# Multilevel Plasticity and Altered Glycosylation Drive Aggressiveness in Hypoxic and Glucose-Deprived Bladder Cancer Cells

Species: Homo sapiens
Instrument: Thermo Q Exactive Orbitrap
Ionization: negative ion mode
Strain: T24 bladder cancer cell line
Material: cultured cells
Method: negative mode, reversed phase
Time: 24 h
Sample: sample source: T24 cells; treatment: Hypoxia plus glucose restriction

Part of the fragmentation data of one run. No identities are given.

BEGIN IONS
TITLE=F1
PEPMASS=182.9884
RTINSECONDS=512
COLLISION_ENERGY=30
112.9846 100
68.9945 62
END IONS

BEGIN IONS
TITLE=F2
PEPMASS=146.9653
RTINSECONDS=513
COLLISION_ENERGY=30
61.9872 100
END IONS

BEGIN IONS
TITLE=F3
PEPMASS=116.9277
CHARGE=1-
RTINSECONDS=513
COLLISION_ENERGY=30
116.9277 100
100.9248 4
99.9248 29
90.0085 1
73.0283 2
66.0084 4
END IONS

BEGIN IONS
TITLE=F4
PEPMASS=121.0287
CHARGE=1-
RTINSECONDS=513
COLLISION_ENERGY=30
121.0288 100
111.7785 5
93.0337 8
92.6278 6
67.4130 4
61.9871 22
55.2310 4
END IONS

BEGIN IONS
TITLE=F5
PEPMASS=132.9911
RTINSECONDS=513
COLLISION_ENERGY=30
115.9198 10
112.9847 34
68.9946 100
END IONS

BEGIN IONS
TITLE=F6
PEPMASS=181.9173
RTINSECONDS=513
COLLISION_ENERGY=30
112.9847 100
68.9946 60
61.9871 3
END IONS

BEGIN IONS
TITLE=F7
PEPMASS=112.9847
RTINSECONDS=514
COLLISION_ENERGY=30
112.9847 3
68.9946 100
END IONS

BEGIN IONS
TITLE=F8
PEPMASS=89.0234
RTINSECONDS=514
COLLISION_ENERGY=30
89.0233 100
81.3266 2
71.0127 4
68.6782 2
63.8503 2
59.1947 2
55.6206 2
52.6845 2
50.3346 2
END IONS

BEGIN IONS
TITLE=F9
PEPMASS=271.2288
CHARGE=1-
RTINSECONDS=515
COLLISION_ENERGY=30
271.2294 100
225.2224 20
197.1920 19
183.1769 11
174.0563 9
165.1826 9
165.1301 13
121.8963 10
100.9178 8
84.8983 8
END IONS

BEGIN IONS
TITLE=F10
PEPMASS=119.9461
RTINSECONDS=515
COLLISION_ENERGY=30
113.8571 4
61.9872 100
53.0602 3
END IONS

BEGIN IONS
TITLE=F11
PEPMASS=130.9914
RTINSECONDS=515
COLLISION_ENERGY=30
61.9872 100
END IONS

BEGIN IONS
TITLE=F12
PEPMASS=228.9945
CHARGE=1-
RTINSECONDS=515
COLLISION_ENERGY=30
182.9881 12
169.2145 5
165.1296 9
143.1291 5
112.9847 100
68.9944 30
61.9871 8
END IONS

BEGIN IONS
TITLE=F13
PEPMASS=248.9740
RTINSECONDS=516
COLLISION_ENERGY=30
248.9746 100
165.1281 58
165.0726 33
162.8769 28
148.9701 25
143.0340 29
101.1078 25
END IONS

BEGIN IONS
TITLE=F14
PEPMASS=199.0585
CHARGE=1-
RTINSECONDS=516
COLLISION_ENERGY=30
165.1282 6
165.0765 4
136.8620 3
61.9871 100
57.9745 25
END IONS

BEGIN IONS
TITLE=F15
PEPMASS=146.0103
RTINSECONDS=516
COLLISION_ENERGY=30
61.9872 100
END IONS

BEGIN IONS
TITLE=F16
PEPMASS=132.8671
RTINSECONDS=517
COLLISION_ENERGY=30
132.8671 60
115.9197 10
112.9846 38
68.9946 100
61.9870 4
END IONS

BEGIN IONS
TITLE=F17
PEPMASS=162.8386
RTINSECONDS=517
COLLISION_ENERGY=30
162.8386 100
145.8360 2
134.8936 3
118.9918 5
118.0148 14
116.9280 10
115.9200 10
66.0084 11
61.9871 45
57.0399 2
END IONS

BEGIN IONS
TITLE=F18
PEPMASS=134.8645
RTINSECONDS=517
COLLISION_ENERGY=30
134.8648 100
117.0026 2
107.0359 2
106.9086 2
99.1356 2
END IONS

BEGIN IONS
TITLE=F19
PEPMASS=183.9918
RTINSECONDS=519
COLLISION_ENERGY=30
165.1830 8
165.1281 7
114.9888 8
113.9881 100
112.9848 81
90.0085 8
69.9979 26
68.9945 92
61.9871 24
57.9744 9
END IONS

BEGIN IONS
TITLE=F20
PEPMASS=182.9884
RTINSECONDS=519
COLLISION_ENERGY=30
112.9847 100
68.9946 57
END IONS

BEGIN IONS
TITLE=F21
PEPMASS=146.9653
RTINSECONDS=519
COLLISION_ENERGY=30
61.9872 100
END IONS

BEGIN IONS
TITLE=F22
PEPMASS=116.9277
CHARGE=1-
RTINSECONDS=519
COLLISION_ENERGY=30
116.9277 100
100.9250 3
99.9249 29
90.0082 1
73.0284 1
66.0085 6
END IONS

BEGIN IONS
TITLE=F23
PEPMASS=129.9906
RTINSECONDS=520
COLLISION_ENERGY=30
61.9871 100
END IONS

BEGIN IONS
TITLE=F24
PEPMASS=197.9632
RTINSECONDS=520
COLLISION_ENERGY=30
165.1272 8
112.9850 39
109.8415 4
103.9756 60
68.9946 18
68.9053 4
64.9446 3
61.9872 100
END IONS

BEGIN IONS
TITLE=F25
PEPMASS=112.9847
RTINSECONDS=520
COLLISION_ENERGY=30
112.9848 4
68.9946 100
END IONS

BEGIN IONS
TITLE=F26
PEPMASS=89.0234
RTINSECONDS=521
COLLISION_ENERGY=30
89.0233 100
80.9219 2
71.0128 4
62.4693 2
59.7683 2
55.2000 2
53.6022 2
END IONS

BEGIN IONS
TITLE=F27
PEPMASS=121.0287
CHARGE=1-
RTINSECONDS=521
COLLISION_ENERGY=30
121.0288 100
93.0334 6
65.9099 3
61.9871 30
END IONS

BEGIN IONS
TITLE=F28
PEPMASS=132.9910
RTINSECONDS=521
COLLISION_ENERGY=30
115.9198 14
112.9847 32
68.9946 100
61.9871 4
END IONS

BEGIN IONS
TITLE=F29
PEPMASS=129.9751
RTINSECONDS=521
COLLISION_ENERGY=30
61.9871 100
END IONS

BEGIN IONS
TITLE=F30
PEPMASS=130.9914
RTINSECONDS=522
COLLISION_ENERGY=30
61.9872 100
END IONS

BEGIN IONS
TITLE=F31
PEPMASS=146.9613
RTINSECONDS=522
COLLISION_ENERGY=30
61.9872 100
END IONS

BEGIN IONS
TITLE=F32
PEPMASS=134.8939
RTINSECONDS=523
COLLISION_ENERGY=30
134.8938 100
109.0509 10
99.9248 6
61.0095 5
END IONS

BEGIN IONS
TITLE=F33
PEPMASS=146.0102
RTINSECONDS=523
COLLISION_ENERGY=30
61.9871 100
END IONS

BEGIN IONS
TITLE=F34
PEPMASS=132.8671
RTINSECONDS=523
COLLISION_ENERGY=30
132.8672 60
115.9200 15
112.9847 38
68.9946 100
63.9913 6
61.9871 7
END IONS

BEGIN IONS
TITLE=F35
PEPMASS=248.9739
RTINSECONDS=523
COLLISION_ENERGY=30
248.9744 100
241.0465 24
216.7873 25
165.1795 33
165.1308 50
165.0767 30
112.9850 59
93.0911 24
79.1086 20
END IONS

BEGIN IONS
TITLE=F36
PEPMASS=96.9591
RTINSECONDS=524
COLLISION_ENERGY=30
96.9591 100
79.9602 1
79.9562 5
78.9578 1
END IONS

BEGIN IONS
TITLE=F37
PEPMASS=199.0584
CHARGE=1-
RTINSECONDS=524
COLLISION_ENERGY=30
170.9370 4
165.1298 8
154.9002 4
85.0694 4
75.0888 3
61.9872 100
57.9745 26
END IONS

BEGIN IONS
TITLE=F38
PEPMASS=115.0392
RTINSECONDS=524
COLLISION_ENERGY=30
115.0393 7
102.9878 14
99.9248 100
97.0285 8
71.0491 59
71.0126 11
68.9945 9
59.0125 8
END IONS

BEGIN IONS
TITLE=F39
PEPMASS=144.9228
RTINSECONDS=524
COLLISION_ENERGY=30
115.9199 100
102.9224 6
101.9509 5
99.0809 7
87.9487 3
83.0495 4
80.9946 25
END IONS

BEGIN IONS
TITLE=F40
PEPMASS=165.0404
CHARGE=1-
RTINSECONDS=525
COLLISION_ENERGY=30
165.0405 10
150.0089 5
149.0089 100
136.9315 6
91.0210 4
74.9896 9
END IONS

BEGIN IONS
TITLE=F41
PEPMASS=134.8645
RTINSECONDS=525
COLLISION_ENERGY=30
135.0445 5
134.8940 53
134.8647 100
134.0466 4
END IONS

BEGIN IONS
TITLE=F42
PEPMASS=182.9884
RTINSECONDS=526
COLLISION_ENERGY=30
112.9847 100
68.9946 64
END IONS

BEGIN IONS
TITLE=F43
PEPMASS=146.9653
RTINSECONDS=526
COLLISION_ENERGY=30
61.9872 100
END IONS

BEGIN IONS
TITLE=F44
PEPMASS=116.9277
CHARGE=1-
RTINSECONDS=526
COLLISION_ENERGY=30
116.9277 100
100.9250 3
99.9248 29
90.0088 1
73.0283 3
66.0086 5
END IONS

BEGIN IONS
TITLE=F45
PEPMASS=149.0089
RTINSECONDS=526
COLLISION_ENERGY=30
149.0090 100
120.9541 9
108.0195 6
104.9590 5
74.9895 6
63.9914 16
61.9871 16
END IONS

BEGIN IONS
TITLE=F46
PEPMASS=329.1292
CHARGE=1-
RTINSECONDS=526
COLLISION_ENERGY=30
329.1310 100
299.1199 21
165.1369 14
146.9607 14
146.1690 15
142.8269 11
127.9716 11
118.9651 15
98.1289 11
89.0185 10
END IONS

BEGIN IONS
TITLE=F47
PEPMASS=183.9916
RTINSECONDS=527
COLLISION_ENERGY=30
165.1396 11
133.0530 6
114.9891 11
113.9881 100
112.9848 93
111.0358 6
90.0083 7
69.9979 27
68.9945 92
61.9871 23
END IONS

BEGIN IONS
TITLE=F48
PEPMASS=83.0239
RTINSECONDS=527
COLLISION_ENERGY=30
83.0240 100
78.2174 3
69.5313 3
67.0618 2
60.5897 3
END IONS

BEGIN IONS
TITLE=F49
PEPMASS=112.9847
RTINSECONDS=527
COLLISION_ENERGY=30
112.9849 3
68.9946 100
END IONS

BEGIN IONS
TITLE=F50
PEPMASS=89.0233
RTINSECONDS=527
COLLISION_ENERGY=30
89.0234 100
80.7494 2
71.0124 2
59.0197 2
57.6577 2
54.2123 1
END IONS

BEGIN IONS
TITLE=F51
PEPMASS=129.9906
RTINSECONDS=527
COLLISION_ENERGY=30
61.9871 100
END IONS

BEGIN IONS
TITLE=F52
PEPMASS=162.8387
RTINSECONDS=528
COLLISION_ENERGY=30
162.8386 100
151.0895 7
118.9917 15
118.0152 12
115.9202 15
67.9356 6
66.0083 10
61.9871 97
END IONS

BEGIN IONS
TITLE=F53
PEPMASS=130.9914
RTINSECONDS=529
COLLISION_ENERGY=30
61.9872 100
END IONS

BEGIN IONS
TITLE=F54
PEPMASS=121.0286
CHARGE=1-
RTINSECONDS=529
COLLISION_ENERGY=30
121.0287 100
98.0885 7
93.0334 5
86.8844 6
82.9750 4
61.9871 42
END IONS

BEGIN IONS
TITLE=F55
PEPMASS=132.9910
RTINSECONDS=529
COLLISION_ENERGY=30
115.9198 10
112.9847 35
68.9946 100
63.9913 4
61.9871 3
END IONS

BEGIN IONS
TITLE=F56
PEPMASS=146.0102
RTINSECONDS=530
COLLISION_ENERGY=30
61.9871 100
END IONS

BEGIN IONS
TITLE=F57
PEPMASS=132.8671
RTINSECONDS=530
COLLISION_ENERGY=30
132.8671 58
115.9199 15
112.9848 32
68.9945 100
63.9912 6
61.9871 8
END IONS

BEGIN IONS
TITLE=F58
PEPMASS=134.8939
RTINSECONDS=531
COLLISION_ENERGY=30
134.8939 100
65.0133 6
END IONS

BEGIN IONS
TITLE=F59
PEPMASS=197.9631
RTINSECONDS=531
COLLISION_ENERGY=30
172.8896 6
165.1424 10
112.9847 41
103.9757 71
79.0440 6
68.9946 22
61.9872 100
END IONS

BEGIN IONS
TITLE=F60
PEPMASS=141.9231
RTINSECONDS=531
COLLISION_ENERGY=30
109.9331 5
99.9248 100
78.0381 4
76.9079 4
75.0072 5
57.9742 4
END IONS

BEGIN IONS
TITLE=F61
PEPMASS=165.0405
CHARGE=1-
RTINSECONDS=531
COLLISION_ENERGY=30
165.0407 13
149.0090 100
136.9316 44
121.0287 9
108.9367 6
74.9896 7
END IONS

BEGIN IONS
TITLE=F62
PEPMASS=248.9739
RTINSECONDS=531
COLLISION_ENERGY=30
248.9739 100
165.1288 58
112.9849 96
85.9296 44
END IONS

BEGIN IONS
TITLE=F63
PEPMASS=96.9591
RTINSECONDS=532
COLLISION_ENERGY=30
96.9591 100
79.9562 5
78.9580 2
50.0688 1
END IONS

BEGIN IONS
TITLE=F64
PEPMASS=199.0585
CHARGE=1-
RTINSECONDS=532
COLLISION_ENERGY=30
165.1872 5
165.1280 4
136.8620 4
61.9872 100
57.9745 26
END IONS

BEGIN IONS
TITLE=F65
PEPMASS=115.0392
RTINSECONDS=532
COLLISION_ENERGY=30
115.0391 10
102.9875 8
99.9248 100
97.9303 14
71.0490 48
68.9944 24
59.0126 9
END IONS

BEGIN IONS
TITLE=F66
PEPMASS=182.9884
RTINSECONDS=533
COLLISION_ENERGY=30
112.9847 100
68.9946 58
END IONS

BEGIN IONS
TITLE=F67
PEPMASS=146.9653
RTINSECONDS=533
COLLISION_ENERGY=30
61.9872 100
END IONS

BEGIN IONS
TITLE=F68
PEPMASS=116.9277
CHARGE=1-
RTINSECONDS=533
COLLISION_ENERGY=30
116.9277 100
100.9249 4
99.9248 26
90.0084 1
73.0282 1
66.0086 5
END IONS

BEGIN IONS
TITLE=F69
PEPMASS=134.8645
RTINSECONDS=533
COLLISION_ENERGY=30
134.8646 100
118.0942 3
117.9181 3
109.0512 3
99.9248 4
93.0334 3
83.1012 3
76.0216 3
END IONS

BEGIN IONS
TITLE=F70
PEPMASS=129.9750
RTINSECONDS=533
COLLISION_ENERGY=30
61.9872 100
END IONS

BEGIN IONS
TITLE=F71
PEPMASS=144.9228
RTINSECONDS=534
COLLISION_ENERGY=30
116.9275 5
115.9199 100
102.9224 8
101.9512 7
101.0598 5
99.0805 16
80.9945 39
END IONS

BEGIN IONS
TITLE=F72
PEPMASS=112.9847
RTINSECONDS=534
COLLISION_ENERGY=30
112.9849 4
68.9946 100
END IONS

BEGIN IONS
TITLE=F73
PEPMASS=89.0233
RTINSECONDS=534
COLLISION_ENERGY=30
89.0234 100
75.8245 1
71.0127 2
67.0211 2
58.7913 1
57.3381 1
56.4388 2
52.8038 1
52.6151 1
END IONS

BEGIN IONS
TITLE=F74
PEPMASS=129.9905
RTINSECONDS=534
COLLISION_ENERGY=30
61.9871 100
END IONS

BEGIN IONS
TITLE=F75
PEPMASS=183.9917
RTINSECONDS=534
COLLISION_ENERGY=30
165.1918 6
165.1374 8
157.0262 5
114.9881 5
113.9881 100
112.9847 88
90.0084 8
69.9980 20
68.9946 77
61.9870 22
END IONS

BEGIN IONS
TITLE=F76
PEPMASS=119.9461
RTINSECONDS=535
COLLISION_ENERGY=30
102.9220 5
61.9872 100
END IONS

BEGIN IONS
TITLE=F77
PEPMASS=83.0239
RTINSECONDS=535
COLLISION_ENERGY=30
83.0240 100
68.0408 3
66.9578 4
END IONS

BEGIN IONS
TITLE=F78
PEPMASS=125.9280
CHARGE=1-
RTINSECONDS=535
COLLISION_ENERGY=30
125.9281 100
66.9454 8
57.9745 10
END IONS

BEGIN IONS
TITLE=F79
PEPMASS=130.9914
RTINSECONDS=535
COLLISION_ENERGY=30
61.9872 100
END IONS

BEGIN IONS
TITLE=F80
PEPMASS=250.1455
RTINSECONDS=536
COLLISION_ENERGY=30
250.1456 100
209.8254 1
165.1369 1
125.8728 1
114.9537 1
112.9848 6
97.9063 1
68.9943 3
END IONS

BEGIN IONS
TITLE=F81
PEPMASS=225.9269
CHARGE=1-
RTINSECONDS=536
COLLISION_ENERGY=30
225.9279 23
174.1680 11
165.1364 17
164.1265 9
142.0981 8
123.0518 9
87.8914 9
69.0905 10
63.9559 7
61.9872 100
END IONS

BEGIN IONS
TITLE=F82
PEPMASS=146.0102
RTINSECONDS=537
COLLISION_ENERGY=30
61.9872 100
END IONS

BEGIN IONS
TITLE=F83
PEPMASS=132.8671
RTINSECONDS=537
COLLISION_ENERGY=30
132.8671 57
115.9198 12
112.9847 34
68.9946 100
63.9914 3
61.9871 3
END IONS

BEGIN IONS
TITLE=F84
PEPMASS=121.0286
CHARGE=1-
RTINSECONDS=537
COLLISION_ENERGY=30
121.0287 100
112.8657 5
93.0335 7
61.9871 30
60.0057 4
END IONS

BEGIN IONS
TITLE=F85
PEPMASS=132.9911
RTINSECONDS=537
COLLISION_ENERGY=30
115.9200 15
112.9846 38
68.9945 100
63.9912 4
END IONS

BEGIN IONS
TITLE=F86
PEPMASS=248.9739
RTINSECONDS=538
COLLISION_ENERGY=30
248.9756 57
242.8488 41
187.1477 55
165.1888 54
165.1344 84
165.1091 46
165.0894 42
148.0330 41
112.9849 100
68.9946 56
END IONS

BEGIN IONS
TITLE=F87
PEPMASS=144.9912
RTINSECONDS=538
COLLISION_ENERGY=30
116.9204 4
115.9198 100
113.0981 4
102.9224 6
101.9508 5
101.0599 5
100.9328 5
99.0804 10
85.0610 5
80.9948 35
END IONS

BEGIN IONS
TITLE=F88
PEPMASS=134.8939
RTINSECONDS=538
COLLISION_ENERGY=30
134.8940 100
109.0510 5
104.0094 4
99.9249 5
93.0336 5
71.0951 3
59.9015 3
END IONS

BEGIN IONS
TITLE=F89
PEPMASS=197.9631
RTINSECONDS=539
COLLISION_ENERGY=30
166.2063 5
165.1449 6
165.1336 7
160.8419 6
159.9633 5
112.9847 33
103.9756 67
68.9945 23
61.9872 100
END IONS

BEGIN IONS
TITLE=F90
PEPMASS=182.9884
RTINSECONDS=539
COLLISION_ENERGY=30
112.9847 100
68.9946 58
END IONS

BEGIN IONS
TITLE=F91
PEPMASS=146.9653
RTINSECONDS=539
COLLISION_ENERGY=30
61.9872 100
END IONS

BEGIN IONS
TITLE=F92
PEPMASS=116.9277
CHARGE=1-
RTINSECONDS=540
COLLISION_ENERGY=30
116.9277 100
100.9248 4
99.9249 27
73.0283 1
66.0085 5
END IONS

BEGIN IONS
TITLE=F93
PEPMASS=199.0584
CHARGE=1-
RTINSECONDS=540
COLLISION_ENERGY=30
165.1432 6
61.9872 100
57.9744 21
END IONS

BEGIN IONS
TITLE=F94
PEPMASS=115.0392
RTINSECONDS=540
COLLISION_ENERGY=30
115.0396 12
99.9248 100
97.9306 8
71.0490 64
71.0126 7
68.9944 16
59.0127 11
END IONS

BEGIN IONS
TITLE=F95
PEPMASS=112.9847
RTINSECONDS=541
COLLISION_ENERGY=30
112.9846 4
68.9946 100
END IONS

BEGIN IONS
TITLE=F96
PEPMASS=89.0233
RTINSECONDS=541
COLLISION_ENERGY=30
89.0233 100
87.0077 3
71.0127 2
65.9246 1
END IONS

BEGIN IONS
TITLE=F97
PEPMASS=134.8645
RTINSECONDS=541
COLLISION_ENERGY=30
134.8646 100
93.0337 3
92.8791 2
END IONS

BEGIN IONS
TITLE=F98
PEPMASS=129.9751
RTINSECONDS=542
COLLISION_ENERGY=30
61.9872 100
END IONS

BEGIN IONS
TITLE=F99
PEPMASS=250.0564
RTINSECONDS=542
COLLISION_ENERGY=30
224.9883 11
205.1596 11
165.1898 10
143.9538 8
141.8997 9
112.9845 100
68.9946 64
END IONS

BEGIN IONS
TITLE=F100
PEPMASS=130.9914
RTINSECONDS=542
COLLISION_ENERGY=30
61.9872 100
END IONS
